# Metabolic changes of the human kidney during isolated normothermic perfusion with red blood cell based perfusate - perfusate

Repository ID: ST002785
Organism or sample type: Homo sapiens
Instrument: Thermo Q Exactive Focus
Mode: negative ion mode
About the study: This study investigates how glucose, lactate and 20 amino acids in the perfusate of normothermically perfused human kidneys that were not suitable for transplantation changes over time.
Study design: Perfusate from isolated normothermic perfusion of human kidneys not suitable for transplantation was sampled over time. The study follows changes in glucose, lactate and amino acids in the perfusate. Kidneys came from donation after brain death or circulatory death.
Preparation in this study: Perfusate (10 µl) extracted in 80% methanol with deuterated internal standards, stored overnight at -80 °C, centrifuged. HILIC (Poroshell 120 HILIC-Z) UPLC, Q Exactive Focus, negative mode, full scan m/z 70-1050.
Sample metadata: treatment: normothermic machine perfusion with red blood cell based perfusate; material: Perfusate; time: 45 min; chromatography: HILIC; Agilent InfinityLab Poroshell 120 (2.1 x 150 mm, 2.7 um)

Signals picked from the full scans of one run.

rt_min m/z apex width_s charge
14.44 76.970 5.7e4 6 -
14.45 78.959 1.4e5 3 -
14.45 96.977 6.6e4 2 -
14.46 175.018 2.1e5 9 -
14.47 78.958 2.1e5 7 -
14.48 174.907 4.7e4 13 -
14.49 125.900 4.2e4 13 -
14.49 113.024 3.2e4 2 -
14.50 175.019 1.9e5 2 -
14.50 119.070 4.8e4 2 -
14.52 174.895 2.0e5 6 -
14.52 119.000 4.7e4 6 -
14.53 78.958 1.9e5 3 -
14.53 80.974 1.4e5 223 -
14.54 156.895 3.5e4 2 -
14.55 76.970 5.9e4 4 -
14.55 125.900 4.7e4 1 -
14.56 175.018 2.1e5 6 -
14.56 201.412 3.3e4 16 -
14.58 78.958 2.2e5 5 -
14.59 118.999 4.5e4 4 -
14.59 125.900 4.1e4 2 -
14.61 174.907 3.8e4 7 -
14.62 174.893 1.9e5 5 -
14.63 78.958 2.0e5 7 -
14.64 76.970 5.3e4 4 -
14.65 175.020 1.6e5 2 -
14.65 119.070 4.0e4 3 -
14.65 115.007 2.5e5 21 -
14.65 174.894 2.1e5 5 -
14.65 119.000 5.1e4 2 -
14.65 175.004 4.6e4 2 -
14.65 125.900 3.8e4 5 -
14.66 96.977 8.3e4 13 -
14.66 76.970 6.3e4 6 -
14.67 78.958 2.0e5 5 -
14.68 174.899 5.3e4 6 -
14.69 115.007 2.2e5 5 -
14.69 78.958 2.0e5 2 -
14.70 125.900 4.5e4 4 -
14.70 118.999 4.5e4 4 -
14.73 78.959 1.2e5 2 -
14.73 175.019 1.8e5 3 -
14.73 174.907 4.1e4 13 -
14.74 122.024 3.4e4 76 -
14.75 78.958 2.2e5 5 -
14.75 174.895 2.0e5 4 -
14.75 96.977 7.5e4 20 -
14.79 174.895 1.9e5 1 -
14.79 145.050 3.5e4 10 -
14.79 191.055 3.4e4 42 -
14.79 125.900 4.0e4 5 -
14.80 78.958 2.0e5 5 -
14.80 175.006 4.3e4 12 -
14.81 175.017 1.9e5 11 -
14.84 174.893 1.7e5 5 -
14.85 78.958 2.2e5 4 -
14.85 175.020 1.7e5 5 -
14.85 85.029 5.4e4 98 -
14.85 119.070 4.5e4 5 -
14.87 115.007 2.3e5 11 -
14.91 119.001 3.3e4 7 -
14.92 78.958 1.9e5 10 -
14.92 174.893 1.7e5 4 -
14.96 125.900 3.7e4 10 -
14.97 115.007 2.2e5 6 -
14.97 103.040 1.4e5 143 -
14.97 119.000 5.1e4 15 -
14.97 175.005 3.3e4 20 -
15.00 175.017 1.9e5 2 -
15.00 174.899 5.9e4 22 -
15.02 175.019 2.0e5 3 -
15.04 287.397 3.2e4 4 -
15.05 92.034 2.2e5 39 -
15.05 84.009 5.2e4 149 -
15.07 125.900 4.0e4 13 -
15.08 78.958 2.0e5 16 -
15.08 115.007 2.1e5 5 -
15.10 119.070 4.8e4 7 -
15.11 76.970 6.0e4 7 -
15.12 115.040 1.3e5 93 -
15.16 174.893 1.8e5 10 -
15.19 78.958 1.9e5 7 -
15.24 78.958 1.8e5 10 -
15.25 78.958 1.1e5 1 -
15.25 74.033 3.9e4 529 -
15.25 174.895 1.9e5 13 -
15.27 115.040 1.4e5 57 -
15.28 88.988 1.7e5 207 -
15.28 125.900 3.9e4 11 -
15.29 96.977 8.6e4 19 -
15.29 76.970 6.5e4 10 -
15.32 92.034 2.2e5 7 -
15.33 175.017 1.8e5 16 -
15.34 78.958 1.8e5 6 -
15.35 174.899 5.5e4 37 -
15.37 174.893 1.8e5 10 -
15.37 174.907 3.8e4 26 -
15.38 76.970 5.4e4 2 -
15.38 156.894 3.5e4 50 -
15.38 221.066 3.2e4 70 -
15.39 125.900 3.9e4 5 -
15.44 175.006 3.3e4 18 -
15.45 583.974 5.4e4 176 -
15.45 119.070 4.9e4 5 -
15.45 276.886 4.9e4 156 -
15.45 175.019 1.8e5 9 -
15.46 105.019 1.4e5 104 -
15.46 125.900 3.9e4 5 -
15.47 78.958 1.9e5 11 -
15.47 196.903 3.3e4 6 -
15.48 76.970 5.4e4 2 -
15.48 181.071 3.5e4 97 -
15.54 115.007 2.1e5 26 -
15.54 174.894 1.8e5 27 -
15.54 119.000 5.1e4 11 -
15.54 92.034 2.4e5 27 -
15.55 76.970 6.3e4 6 -
15.58 125.900 3.7e4 18 -
15.59 78.958 1.7e5 9 -
15.59 175.018 1.8e5 13 -
15.60 174.908 3.6e4 9 -
15.62 175.021 8.2e4 4 -
15.62 196.903 3.3e4 9 -
15.62 119.070 4.7e4 2 -
15.63 174.896 1.4e5 6 -
15.63 76.970 5.2e4 3 -
15.63 122.025 3.7e4 200 -
15.66 119.069 5.2e4 13 -
15.68 76.970 6.2e4 4 -
15.70 196.903 3.2e4 6 -
15.72 196.903 3.6e4 5 -
15.73 118.999 5.1e4 7 -
15.74 174.892 1.2e5 4 -
15.78 78.958 1.8e5 15 -
15.81 115.007 1.9e5 8 -
15.81 174.907 3.5e4 9 -
15.82 174.891 4.9e4 3 -
15.82 174.899 4.9e4 6 -
15.82 175.005 3.9e4 28 -
15.82 130.060 3.3e4 10 -
15.82 196.903 3.6e4 3 -
15.84 78.958 1.8e5 2 -
15.85 76.970 6.7e4 17 -
15.86 115.007 2.1e5 40 -
15.90 174.893 1.5e5 5 -
15.90 125.900 3.6e4 11 -
15.92 78.958 1.7e5 6 -
15.93 175.017 1.5e5 3 -
15.94 92.034 2.5e5 17 -
15.96 125.900 3.2e4 4 -
15.98 78.958 1.7e5 6 -
15.98 185.140 7.6e4 23 -
15.98 119.001 5.2e4 27 -
15.99 140.120 5.7e4 21 -
15.99 131.082 1.9e5 28 1
15.99 174.893 1.4e5 3 -
16.00 173.104 2.8e5 25 1
16.00 183.130 1.7e5 23 -
16.01 78.958 1.6e5 5 -
16.03 175.017 1.5e5 5 -
16.03 76.970 6.1e4 3 -
16.03 174.899 5.2e4 35 -
16.06 85.029 5.1e4 230 -
16.08 174.893 1.3e5 5 -
16.09 78.959 1.1e5 3 -
16.09 76.970 6.2e4 13 -
16.11 196.903 5.0e4 16 -
16.14 78.958 1.6e5 6 -
16.14 125.900 3.5e4 6 -
16.15 130.060 3.3e4 12 -
16.19 78.958 1.8e5 7 -
16.20 175.006 3.3e4 7 -
16.22 92.034 2.5e5 11 -
16.23 175.018 1.6e5 16 -
16.24 174.893 1.4e5 5 -
16.24 145.050 3.2e4 8 -
16.26 78.958 1.7e5 3 -
16.27 175.020 1.1e5 3 -
16.28 105.019 1.5e5 79 -
16.28 76.970 6.2e4 5 -
16.29 146.101 6.7e4 30 -
16.29 125.900 3.4e4 11 -
16.31 174.893 1.4e5 3 -
16.32 119.070 4.4e4 5 -
16.34 76.970 5.9e4 1 -
16.37 125.900 3.3e4 5 -
16.38 174.896 1.6e5 2 -
16.38 76.970 6.0e4 3 -
16.40 76.970 5.8e4 2 -
16.41 174.894 1.5e5 3 -
16.41 118.999 5.1e4 6 -
16.41 78.958 1.6e5 12 -
16.41 187.051 3.3e4 14 -
16.43 119.001 5.5e4 3 -
16.43 119.070 4.6e4 3 -
16.44 125.900 3.4e4 12 -
16.44 78.958 1.7e5 2 -
16.45 175.017 1.4e5 1 -
16.47 175.018 1.5e5 3 -
16.47 119.069 5.5e4 14 -
16.47 78.958 1.5e5 5 -
16.49 118.999 4.7e4 4 -
16.49 174.893 1.5e5 4 -
16.53 175.020 1.3e5 4 -
16.53 119.070 4.5e4 4 -
16.53 130.060 3.4e4 11 -
16.56 174.895 1.5e5 4 -
16.56 174.907 3.3e4 10 -
16.57 175.020 1.3e5 3 -
16.58 140.986 8.7e4 147 -
16.59 167.987 5.2e4 3 -
16.60 78.958 1.5e5 7 -
16.61 174.893 1.5e5 5 -
16.61 76.970 6.9e4 12 -
16.65 119.001 4.9e4 3 -
16.65 125.900 3.8e4 5 -
16.65 358.906 4.8e4 204 -
16.66 103.040 1.5e5 255 -
16.67 175.018 1.5e5 5 -
16.67 115.007 1.9e5 15 -
16.68 92.034 2.6e5 33 -
16.68 90.027 5.1e4 262 -
16.70 78.958 9.1e4 3 -
16.71 125.900 3.6e4 5 -
16.71 78.958 1.7e5 9 -
16.73 117.056 3.8e4 169 -
16.75 175.018 1.5e5 2 -
16.78 78.958 1.5e5 6 -
16.78 174.899 4.5e4 22 -
16.79 119.069 5.4e4 10 -
16.80 236.971 4.0e4 40 -
16.80 174.895 1.5e5 2 -
16.81 119.001 4.6e4 3 -
16.82 78.958 1.4e5 7 -
16.82 151.040 3.4e4 54 -
16.82 175.018 1.5e5 4 -
16.82 119.069 5.5e4 4 -
16.83 76.970 6.3e4 14 -
16.84 115.007 1.9e5 9 -
16.87 78.958 1.5e5 5 -
16.88 174.894 1.5e5 13 -
16.88 118.999 5.1e4 4 -
16.89 115.007 2.0e5 5 1
16.90 119.000 5.1e4 4 -
16.92 125.900 3.3e4 11 -
16.94 78.958 1.6e5 8 -
16.95 124.040 5.9e4 327 -
16.96 175.019 1.5e5 6 -
16.96 174.898 5.7e4 2 -
16.97 138.019 7.5e4 369 -
16.97 136.991 6.7e4 157 -
16.98 115.040 1.4e5 213 -
16.98 175.016 9.2e4 3 -
16.99 119.000 5.1e4 3 -
17.00 229.001 8.4e4 294 -
17.00 76.970 5.6e4 1 -
17.00 119.070 4.7e4 3 -
17.00 115.007 2.0e5 8 -
17.00 305.875 4.4e4 4 -
17.00 228.009 3.4e4 15 -
17.01 119.069 5.7e4 8 -
17.02 78.958 1.5e5 6 -
17.02 76.970 6.3e4 1 -
17.02 174.899 4.1e4 5 -
17.03 78.958 1.3e5 5 -
17.04 175.017 1.4e5 4 -
17.05 125.900 3.3e4 10 -
17.07 78.958 1.5e5 11 -
17.11 76.970 6.4e4 9 -
17.11 115.007 2.1e5 7 -
17.11 119.000 5.0e4 4 -
17.15 175.018 1.4e5 7 -
17.15 119.070 5.3e4 3 -
17.15 125.900 3.2e4 5 -
17.16 92.034 2.6e5 49 -
17.17 174.894 1.4e5 10 -
17.17 119.000 5.0e4 6 -
17.22 78.958 1.5e5 12 -
17.22 174.893 1.3e5 3 -
17.22 76.970 8.0e4 4 -
17.22 125.900 3.5e4 3 -
17.23 174.895 1.4e5 15 -
17.23 143.071 8.8e4 406 -
17.23 119.000 5.1e4 7 -
17.30 78.958 1.7e5 7 -
17.31 76.970 6.4e4 12 -
17.33 115.007 1.9e5 12 -
17.35 78.958 1.4e5 7 -
17.35 174.906 3.6e4 7 -
17.36 175.019 1.5e5 3 -
17.36 174.899 3.7e4 8 -
17.39 118.999 4.4e4 4 -
17.39 125.900 3.7e4 9 -
17.41 174.899 4.4e4 24 -
17.41 174.892 1.0e5 3 -
17.44 78.958 1.4e5 5 -
17.45 136.991 6.5e4 21 -
17.46 78.958 1.4e5 5 -
17.47 119.001 4.9e4 6 -
17.47 115.007 1.8e5 5 -
17.48 342.947 4.5e4 136 -
17.50 115.007 1.8e5 5 1
17.50 119.069 5.5e4 15 -
17.51 78.958 1.3e5 2 -
17.52 175.018 1.4e5 13 -
17.53 76.970 6.4e4 1 -
17.56 78.958 1.4e5 6 -
17.56 174.893 1.4e5 7 -
17.56 374.865 3.5e4 90 -
17.58 76.970 6.4e4 3 -
17.59 174.895 1.4e5 8 -
17.59 118.999 5.3e4 7 -
17.63 125.900 3.4e4 14 -
17.64 78.958 1.4e5 6 -
17.70 76.970 6.5e4 9 -
17.70 78.958 1.3e5 9 -
17.70 174.893 1.2e5 5 -
17.71 118.999 4.8e4 5 -
17.71 175.021 4.4e4 2 -
17.74 175.018 1.4e5 8 -
17.74 119.069 5.2e4 8 -
17.74 151.061 4.8e4 256 -
17.74 115.007 1.9e5 14 -
17.76 174.895 1.3e5 7 -
17.76 119.000 5.2e4 2 -
17.77 76.970 6.5e4 5 -
17.77 130.060 3.3e4 11 -
17.78 175.017 1.2e5 2 -
17.78 174.892 1.0e5 2 -
17.79 78.958 1.3e5 9 -
17.82 92.034 2.6e5 97 -
17.84 131.071 5.5e4 372 -
17.85 78.958 1.5e5 5 -
17.85 118.999 4.3e4 3 -
17.86 115.007 2.0e5 10 -
17.86 174.892 9.8e4 3 -
17.87 175.018 1.3e5 5 -
17.88 78.958 1.4e5 5 -
17.89 174.895 1.4e5 2 -
17.90 174.892 1.0e5 1 -
17.91 78.958 1.4e5 5 -
17.93 119.070 4.2e4 4 -
17.95 119.000 5.3e4 8 -
17.95 125.900 3.2e4 12 -
17.96 78.958 1.4e5 4 -
17.99 175.018 1.3e5 4 -
17.99 119.069 5.6e4 8 -
17.99 78.959 8.8e4 4 -
18.02 228.008 3.3e4 10 -
18.04 105.019 1.4e5 66 -
18.05 175.020 1.0e5 3 -
18.05 78.958 1.5e5 8 -
18.07 76.970 6.7e4 16 -
18.09 174.892 8.7e4 2 -
18.10 136.991 6.5e4 43 -
18.12 174.894 1.3e5 4 -
18.13 119.000 5.3e4 7 -
18.13 130.060 3.2e4 3 -
18.13 120.035 1.7e5 405 -
18.13 78.959 1.2e5 9 -
18.16 174.899 3.7e4 12 -
18.17 101.024 1.1e5 93 -
18.18 245.015 1.2e5 284 -
18.18 276.879 8.3e4 352 -
18.18 115.007 2.0e5 15 -
18.19 76.970 7.5e4 8 -
18.21 175.019 1.1e5 6 -
18.23 115.007 1.9e5 3 -
18.23 119.070 4.7e4 4 -
18.23 434.832 3.6e4 101 -
18.24 76.970 6.4e4 3 -
18.26 125.900 3.6e4 4 -
18.26 119.000 5.4e4 11 -
18.27 174.895 1.2e5 10 -
18.29 175.017 1.1e5 3 -
18.29 78.959 8.7e4 4 -
18.29 76.970 6.9e4 3 -
18.30 78.958 1.3e5 4 -
18.32 175.017 1.1e5 3 -
18.32 111.008 7.0e4 290 -
18.34 174.895 1.2e5 6 -
18.35 162.982 8.2e4 559 -
18.36 140.986 9.9e4 113 -
18.37 360.957 8.4e4 251 -
18.40 228.003 9.6e4 279 -
18.40 324.937 6.7e4 70 -
18.40 335.848 3.9e4 46 -
18.41 175.019 1.1e5 3 -
18.42 76.970 6.6e4 7 -
18.43 118.999 4.8e4 25 -
18.48 78.959 7.0e4 27 -
18.48 174.899 3.4e4 6 -
18.49 76.970 7.9e4 4 -
18.49 119.069 5.4e4 23 -
18.50 412.825 4.0e4 40 -
18.50 384.903 3.5e4 47 -
18.51 156.005 1.8e5 519 -
18.51 171.102 1.5e5 660 -
18.51 272.888 4.4e4 3 -
